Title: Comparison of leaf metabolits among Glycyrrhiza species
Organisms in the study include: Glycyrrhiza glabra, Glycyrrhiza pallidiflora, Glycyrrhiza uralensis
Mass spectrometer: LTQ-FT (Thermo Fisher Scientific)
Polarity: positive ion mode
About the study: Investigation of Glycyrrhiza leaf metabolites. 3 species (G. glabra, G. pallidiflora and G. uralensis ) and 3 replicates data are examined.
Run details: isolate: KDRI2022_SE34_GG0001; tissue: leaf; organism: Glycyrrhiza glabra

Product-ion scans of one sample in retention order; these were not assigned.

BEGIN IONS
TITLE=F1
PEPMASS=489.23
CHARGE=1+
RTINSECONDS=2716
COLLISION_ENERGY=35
420.16 2
421.27 2
429.21 100
END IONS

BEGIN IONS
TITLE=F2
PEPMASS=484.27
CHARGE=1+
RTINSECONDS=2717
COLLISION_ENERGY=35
309.19 8
351.12 100
365.27 2
407.13 95
END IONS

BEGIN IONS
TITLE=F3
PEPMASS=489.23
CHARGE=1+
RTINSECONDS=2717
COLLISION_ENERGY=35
420.23 2
421.22 3
429.21 100
END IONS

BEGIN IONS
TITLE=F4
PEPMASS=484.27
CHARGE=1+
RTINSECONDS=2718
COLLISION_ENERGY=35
309.21 8
351.15 100
407.11 100
END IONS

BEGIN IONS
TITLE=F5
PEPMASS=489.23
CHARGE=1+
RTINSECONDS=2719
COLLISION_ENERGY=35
420.18 3
421.38 3
429.19 100
END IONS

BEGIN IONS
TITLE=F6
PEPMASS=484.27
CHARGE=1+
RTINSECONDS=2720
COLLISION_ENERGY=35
309.26 8
351.14 90
365.26 2
407.13 100
467.17 4
END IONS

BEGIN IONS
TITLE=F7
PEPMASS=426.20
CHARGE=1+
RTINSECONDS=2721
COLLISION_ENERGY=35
191.08 5
192.07 4
193.09 5
194.09 4
222.16 4
247.13 16
248.13 18
352.19 7
369.15 20
370.15 100
END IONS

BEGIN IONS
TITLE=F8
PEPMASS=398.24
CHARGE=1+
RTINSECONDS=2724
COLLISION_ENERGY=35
205.14 7
206.24 7
272.12 6
274.24 4
285.15 27
286.15 60
310.18 9
330.26 4
341.17 21
342.17 100
END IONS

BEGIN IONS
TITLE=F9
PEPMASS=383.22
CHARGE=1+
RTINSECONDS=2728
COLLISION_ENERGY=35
137.07 4
205.15 4
257.21 4
259.21 89
271.13 48
285.15 4
313.10 7
315.12 37
327.15 100
341.24 5
END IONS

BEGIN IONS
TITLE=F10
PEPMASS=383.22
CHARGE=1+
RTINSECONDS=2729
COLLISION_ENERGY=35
137.18 4
205.21 4
257.11 5
259.12 93
271.18 51
285.12 5
313.24 6
315.12 38
327.17 100
341.24 5
END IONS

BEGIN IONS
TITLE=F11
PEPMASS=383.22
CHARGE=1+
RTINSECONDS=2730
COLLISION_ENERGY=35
137.18 4
191.20 4
257.21 5
259.24 94
271.14 52
285.12 5
313.16 6
315.13 40
327.17 100
341.24 5
END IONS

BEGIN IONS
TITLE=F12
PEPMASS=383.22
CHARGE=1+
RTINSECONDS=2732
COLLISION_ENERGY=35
137.08 4
257.12 4
259.11 96
271.11 58
285.20 6
313.18 7
315.14 43
327.18 100
341.25 6
365.34 4
END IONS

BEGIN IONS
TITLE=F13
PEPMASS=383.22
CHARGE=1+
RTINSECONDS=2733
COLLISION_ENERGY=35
137.17 5
191.16 3
257.21 4
259.16 95
271.15 49
285.16 5
313.12 7
315.12 38
327.13 100
341.23 4
END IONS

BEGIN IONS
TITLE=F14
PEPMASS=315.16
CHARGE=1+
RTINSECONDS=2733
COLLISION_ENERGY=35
191.11 3
247.14 2
259.12 100
297.22 4
END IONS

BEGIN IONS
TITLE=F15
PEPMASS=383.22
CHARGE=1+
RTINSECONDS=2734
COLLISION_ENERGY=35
137.17 4
257.18 4
259.12 92
271.17 49
285.21 5
313.10 7
315.11 38
327.13 100
341.20 5
365.29 4
END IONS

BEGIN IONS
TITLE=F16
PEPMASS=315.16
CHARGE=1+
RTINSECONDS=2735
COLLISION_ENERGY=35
191.18 3
247.11 3
259.09 100
297.19 4
END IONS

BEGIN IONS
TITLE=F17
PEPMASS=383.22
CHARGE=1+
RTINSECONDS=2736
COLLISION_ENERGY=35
137.09 4
257.21 4
259.11 87
271.11 50
285.12 6
313.16 7
315.14 34
327.16 100
341.29 5
365.29 4
END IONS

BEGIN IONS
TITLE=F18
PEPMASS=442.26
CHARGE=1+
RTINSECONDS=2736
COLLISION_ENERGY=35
301.06 2
309.26 4
313.09 30
327.16 4
357.06 4
369.10 100
383.29 2
425.20 30
END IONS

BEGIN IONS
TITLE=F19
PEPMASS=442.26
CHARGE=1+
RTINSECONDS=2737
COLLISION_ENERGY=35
301.10 3
309.30 4
313.15 32
327.22 4
357.10 4
369.08 100
425.21 31
END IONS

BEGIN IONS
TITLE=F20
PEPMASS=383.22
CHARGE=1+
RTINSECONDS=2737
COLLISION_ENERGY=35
191.17 4
259.12 71
271.12 44
285.19 5
309.25 4
313.18 6
315.10 29
327.17 100
341.11 5
365.25 5
END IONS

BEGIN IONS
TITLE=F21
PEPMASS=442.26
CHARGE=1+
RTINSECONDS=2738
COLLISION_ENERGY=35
301.07 3
309.17 4
313.10 31
327.27 4
357.04 4
369.10 100
425.22 31
END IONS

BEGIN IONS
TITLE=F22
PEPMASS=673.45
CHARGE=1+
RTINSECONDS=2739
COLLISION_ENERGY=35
277.35 17
285.10 10
339.18 8
353.23 16
421.19 18
477.23 25
561.33 45
599.46 32
617.29 100
655.43 22
END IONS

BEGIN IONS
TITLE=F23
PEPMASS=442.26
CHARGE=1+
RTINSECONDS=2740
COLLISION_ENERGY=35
301.05 2
309.18 4
313.07 29
327.24 3
357.16 4
369.12 100
407.18 2
425.14 31
END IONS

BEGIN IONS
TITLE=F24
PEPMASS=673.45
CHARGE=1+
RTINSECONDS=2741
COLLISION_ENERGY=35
277.35 14
285.23 13
353.23 12
447.25 10
521.36 12
535.32 12
561.40 43
599.38 25
617.37 100
655.34 37
END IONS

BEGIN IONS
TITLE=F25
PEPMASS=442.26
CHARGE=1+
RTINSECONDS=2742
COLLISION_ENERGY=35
301.08 2
309.26 4
313.08 30
327.25 3
351.21 2
357.13 4
369.10 100
383.23 2
407.17 2
425.13 34
END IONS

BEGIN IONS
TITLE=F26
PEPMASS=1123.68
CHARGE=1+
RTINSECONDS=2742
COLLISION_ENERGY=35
863.41 2
994.62 8
1037.65 4
1065.64 100
1066.67 3
1095.65 3
1105.67 25
END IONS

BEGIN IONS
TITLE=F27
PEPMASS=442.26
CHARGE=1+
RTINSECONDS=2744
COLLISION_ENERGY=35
301.10 3
309.29 3
313.20 29
327.24 3
357.10 4
369.10 100
383.29 2
407.15 2
425.17 39
END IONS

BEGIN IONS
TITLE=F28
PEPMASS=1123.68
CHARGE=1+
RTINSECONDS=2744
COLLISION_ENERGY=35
863.49 2
994.58 7
1037.64 4
1065.63 100
1066.61 3
1095.60 3
1105.66 23
END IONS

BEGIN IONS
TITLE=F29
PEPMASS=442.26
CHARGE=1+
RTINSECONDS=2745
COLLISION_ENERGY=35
309.26 3
313.09 24
327.27 3
357.03 4
369.10 100
383.28 2
407.29 2
425.13 50
END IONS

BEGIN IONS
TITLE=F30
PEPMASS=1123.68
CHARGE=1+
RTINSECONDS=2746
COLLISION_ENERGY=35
863.53 2
994.55 7
1037.70 4
1065.62 100
1066.69 3
1095.59 3
1105.65 24
END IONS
